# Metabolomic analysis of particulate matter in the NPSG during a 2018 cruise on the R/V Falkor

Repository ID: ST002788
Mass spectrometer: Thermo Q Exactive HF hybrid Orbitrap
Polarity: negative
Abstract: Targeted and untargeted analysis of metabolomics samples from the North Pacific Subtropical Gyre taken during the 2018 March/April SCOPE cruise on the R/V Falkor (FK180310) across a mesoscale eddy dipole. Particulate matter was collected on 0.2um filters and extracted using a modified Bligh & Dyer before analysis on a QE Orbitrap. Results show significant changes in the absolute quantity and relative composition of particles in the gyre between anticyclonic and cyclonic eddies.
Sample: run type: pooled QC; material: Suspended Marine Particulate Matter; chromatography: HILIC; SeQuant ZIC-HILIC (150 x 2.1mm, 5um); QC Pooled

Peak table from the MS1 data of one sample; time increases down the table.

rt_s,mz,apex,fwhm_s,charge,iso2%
594,74.961,3.4e5,4,-,-
594,217.072,1.3e5,60,-,-
594,132.951,9.0e4,25,-,-
595,122.035,2.9e5,7,-,-
595,105.045,2.7e5,15,-,-
595,66.009,2.1e5,9,-,-
595,186.078,2.0e5,10,-,-
595,121.040,1.2e5,9,-,-
595,146.072,1.2e5,19,-,-
595,96.008,1.1e5,15,-,-
595,148.051,3.3e5,9,-,-
595,127.896,1.1e5,53,-,-
596,219.087,2.5e5,41,-,-
596,275.114,1.2e5,13,-,-
597,145.061,5.8e5,13,-,-
597,60.870,4.6e5,15,-,-
597,289.042,1.1e5,10,-,-
597,247.083,1.1e5,27,-,-
598,99.044,2.7e5,133,-,-
598,227.453,1.6e5,46,-,-
598,61.009,1.1e5,19,-,-
598,111.019,8.9e4,19,-,-
599,123.901,6.2e5,41,-,-
599,127.039,2.6e5,116,-,-
599,125.899,1.9e5,22,-,-
599,157.086,1.1e5,60,-,-
600,134.864,2.3e5,14,-,-
600,83.993,1.0e5,47,-,-
601,115.003,4.7e5,32,-,-
601,127.050,1.2e5,12,-,-
601,263.114,1.1e5,44,-,-
601,135.944,1.0e5,61,-,-
602,169.833,9.2e4,14,-,-
603,60.982,7.0e5,6,-,-
603,61.002,2.6e5,21,-,-
603,71.013,2.0e5,25,-,-
603,257.939,1.8e5,18,-,-
603,233.103,1.6e5,40,-,-
603,61.004,1.5e5,7,-,-
603,333.156,9.7e4,50,-,-
604,389.127,5.5e5,14,-,-
604,115.075,4.0e5,26,-,-
604,377.086,3.1e5,11,-,-
604,375.119,1.8e5,15,-,-
604,256.947,1.1e5,5,-,-
604,379.083,9.5e4,8,-,-
604,388.124,9.3e4,8,-,-
605,61.027,2.0e5,31,-,-
605,60.957,2.0e5,33,-,-
606,363.079,9.7e4,8,-,-
606,352.146,2.4e5,14,-,-
606,391.124,2.1e5,12,-,-
606,293.176,9.7e4,13,-,-
606,249.098,9.7e4,12,-,-
607,61.017,3.7e5,12,-,-
607,105.959,2.3e5,55,-,-
607,89.023,1.9e5,198,-,-
608,173.045,6.5e5,120,-,-
608,156.000,2.6e5,151,-,-
609,60.967,7.1e5,9,-,-
609,166.054,2.0e5,50,-,-
609,237.124,1.1e5,13,-,-
610,159.066,4.8e5,52,-,-
610,121.051,4.6e5,6,-,-
610,122.035,2.6e5,7,-,-
610,97.040,1.2e5,8,-,-
610,96.008,9.6e4,15,-,-
611,105.045,3.4e5,6,-,-
611,107.024,3.2e5,8,-,-
611,90.009,3.0e5,6,-,-
611,123.055,2.8e5,9,-,-
611,203.092,1.7e5,52,-,-
611,190.073,1.3e5,4,-,-
611,111.055,1.2e5,8,-,-
611,113.035,1.0e5,7,-,-
611,307.140,9.8e4,18,-,-
612,129.018,6.8e5,92,-,-
612,61.017,4.3e5,12,-,-
612,82.029,3.0e5,10,-,-
612,96.911,2.1e5,9,-,-
612,173.082,1.8e5,18,-,-
612,94.913,1.7e5,5,-,-
612,125.035,1.7e5,9,-,-
612,138.066,1.5e5,27,-,-
612,114.019,1.4e5,21,-,-
612,216.089,1.3e5,6,-,-
612,137.035,1.2e5,13,-,-
612,94.963,9.9e4,39,-,-
613,92.024,6.8e5,7,-,-
613,65.013,6.6e5,5,-,-
613,120.056,6.2e5,6,-,-
613,130.040,6.0e5,5,-,-
613,136.051,5.9e5,6,-,-
613,148.051,5.9e5,6,-,-
613,157.051,5.3e5,6,-,-
613,134.035,5.0e5,7,-,-
613,122.035,4.9e5,4,-,-
613,171.067,4.8e5,6,-,-
613,68.013,4.6e5,6,-,-
613,133.051,4.4e5,7,-,-
